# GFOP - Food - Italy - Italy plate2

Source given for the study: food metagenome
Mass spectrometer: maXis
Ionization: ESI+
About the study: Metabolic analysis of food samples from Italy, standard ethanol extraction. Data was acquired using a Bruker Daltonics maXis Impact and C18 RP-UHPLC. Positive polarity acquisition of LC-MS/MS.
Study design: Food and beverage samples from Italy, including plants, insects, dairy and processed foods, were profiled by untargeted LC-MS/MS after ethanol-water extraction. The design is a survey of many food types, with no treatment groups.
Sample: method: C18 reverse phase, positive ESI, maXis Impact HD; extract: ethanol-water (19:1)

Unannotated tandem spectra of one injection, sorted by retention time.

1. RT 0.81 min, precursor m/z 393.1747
393.176=100; 235.068=92; 181.093=23; 139.084=18; 236.073=10;
149.021=5

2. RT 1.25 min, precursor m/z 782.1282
144.080=100; 161.108=28; 622.029=24; 145.084=10; 162.112=3;
623.033=2

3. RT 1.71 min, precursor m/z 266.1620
123.044=100; 222.112=18; 112.112=11; 165.054=5; 137.059=4;
123.018=4

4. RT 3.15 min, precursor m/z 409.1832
409.183=100; 167.106=7; 249.108=4; 191.101=4; 149.096=4;
209.121=4; 166.093=3; 97.028=3

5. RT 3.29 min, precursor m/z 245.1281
170.094=100; 168.080=50; 216.102=25; 228.103=17; 182.095=17;
169.085=17; 171.094=13; 155.072=13; 156.082=12; 167.074=8;
186.092=6; 198.090=6; 144.078=5; 154.068=5

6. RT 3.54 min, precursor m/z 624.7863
622.029=100; 623.032=18; 540.006=11; 558.017=4; 477.988=4;
475.994=2; 393.971=2

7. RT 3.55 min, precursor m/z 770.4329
754.438=100; 752.422=89; 753.422=36; 755.436=34; 615.779=16;
478.168=10; 616.281=9; 592.386=8; 616.783=6

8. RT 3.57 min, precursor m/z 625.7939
616.788=100; 617.289=60; 623.033=48; 535.762=46; 617.790=25;
536.264=24; 622.029=21; 592.384=15; 536.765=9; 618.292=8;
624.033=8; 145.048=7; 593.387=5; 541.010=5; 540.007=4;
127.038=4; 97.027=3; 477.989=3; 163.058=3; 526.757=2;
416.849=2; 559.019=2

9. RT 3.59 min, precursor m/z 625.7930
616.788=100; 623.032=75; 617.289=57; 535.762=55; 622.029=36;
536.263=31; 617.793=26; 592.385=16; 624.035=13; 536.764=9;
541.009=8; 145.048=8; 618.293=7; 593.389=6; 540.003=6;
127.039=4; 477.991=4; 455.989=4; 393.970=3; 559.021=3;
558.015=3; 133.049=3

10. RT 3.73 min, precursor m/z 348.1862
222.112=100; 123.043=99; 293.186=27; 303.047=20; 165.054=16;
124.047=15; 223.114=9; 294.190=8; 112.109=7; 304.055=5;
167.111=4; 129.142=4; 202.106=4; 189.015=4; 310.204=4;
137.055=4

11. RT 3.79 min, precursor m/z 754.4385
752.425=100; 754.435=59; 592.392=6; 590.375=5; 593.389=5;
317.061=3

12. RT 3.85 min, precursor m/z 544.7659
535.761=100; 536.263=48; 536.767=16; 430.332=13; 128.070=11;
537.271=6; 457.214=6; 145.051=5

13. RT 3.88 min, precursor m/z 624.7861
622.029=100; 623.032=17; 540.005=11; 477.989=4; 558.018=4;
475.994=3; 393.969=2

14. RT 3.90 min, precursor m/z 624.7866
622.029=100; 623.032=17; 540.007=10; 477.991=4; 558.015=4;
475.994=2; 393.969=2; 455.986=2

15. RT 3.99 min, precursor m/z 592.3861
576.391=100; 577.391=41; 574.370=14; 112.074=9; 592.387=6;
578.397=6; 120.083=4; 471.123=4; 573.159=4; 255.211=3;
575.377=3

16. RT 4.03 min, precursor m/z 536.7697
527.764=100; 528.266=57; 528.766=20; 414.337=9; 112.075=8;
529.268=5; 145.050=4; 415.337=3; 457.206=2

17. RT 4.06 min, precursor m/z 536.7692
527.764=100; 528.266=64; 528.768=22; 414.337=13; 526.756=6;
529.272=5; 415.340=4; 112.076=3; 457.205=3; 145.046=3;
461.743=3

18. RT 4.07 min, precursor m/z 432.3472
414.338=100; 415.339=38; 112.076=12; 273.224=7; 271.058=6;
412.321=4; 161.133=4; 416.344=4; 84.079=3

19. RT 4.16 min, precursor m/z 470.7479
470.748=100; 461.743=81; 462.244=41; 162.127=25; 432.348=21;
452.739=14; 140.105=12; 462.743=11; 453.239=10; 433.350=8;
391.184=7; 145.047=6; 127.038=5; 163.133=4; 414.335=4;
453.742=4; 141.114=4; 347.093=3; 396.328=3; 415.332=3;
112.113=3; 138.131=2

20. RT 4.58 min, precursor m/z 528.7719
528.771=100; 519.767=15; 457.202=8; 457.710=7; 520.266=7;
416.353=6; 145.049=5; 161.134=5; 520.769=3; 273.220=3;
417.361=3; 97.064=3; 255.214=3; 479.136=2; 173.130=2;
85.029=2; 127.037=2

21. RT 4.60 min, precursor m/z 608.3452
608.347=100; 175.117=23; 86.098=15; 225.124=15; 243.132=8;
237.135=8; 254.163=6; 112.084=6; 199.180=5; 487.281=5;
422.229=5; 593.861=4

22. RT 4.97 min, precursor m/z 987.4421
987.442=100; 347.253=3; 325.106=2; 274.224=2; 127.040=2;
145.047=2; 348.267=2; 163.061=2

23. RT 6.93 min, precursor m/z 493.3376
184.072=100; 313.277=18; 239.235=15; 185.077=7; 314.278=7;
125.000=6; 109.100=6; 347.174=4; 331.289=4

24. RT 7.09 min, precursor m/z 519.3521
184.072=100; 263.236=15; 245.222=11; 337.272=10; 125.000=6;
149.134=4; 338.276=4; 459.253=3; 135.118=3; 81.070=3;
109.102=3; 185.074=2; 137.131=2; 165.162=2

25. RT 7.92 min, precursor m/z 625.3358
622.029=100; 623.032=26; 540.007=12; 558.017=5; 477.989=5;
455.987=3; 393.971=2; 475.995=2; 541.009=2

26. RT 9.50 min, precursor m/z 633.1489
633.149=100; 357.067=14; 287.009=8; 299.064=8; 356.071=7;
285.013=6; 355.076=6; 223.065=6; 300.061=6; 301.056=5;
224.065=4; 358.073=4; 225.040=3; 359.032=3; 225.061=3;
361.030=3; 227.042=3; 360.028=3; 373.094=3; 305.017=3

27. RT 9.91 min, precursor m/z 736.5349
736.534=100; 482.309=1

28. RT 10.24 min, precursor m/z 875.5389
875.537=100; 789.468=2

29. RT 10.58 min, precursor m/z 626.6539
623.031=100; 624.033=64; 541.014=15; 559.022=11; 625.034=10;
542.009=10; 284.812=8; 479.000=7; 190.902=6; 539.998=5;
560.025=5; 332.962=4; 413.977=4

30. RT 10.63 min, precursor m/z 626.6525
623.030=100; 624.030=63; 541.015=11; 542.015=9; 625.029=8;
190.902=7; 622.026=6; 393.968=6; 559.029=6; 478.994=6;
284.814=5; 456.988=4
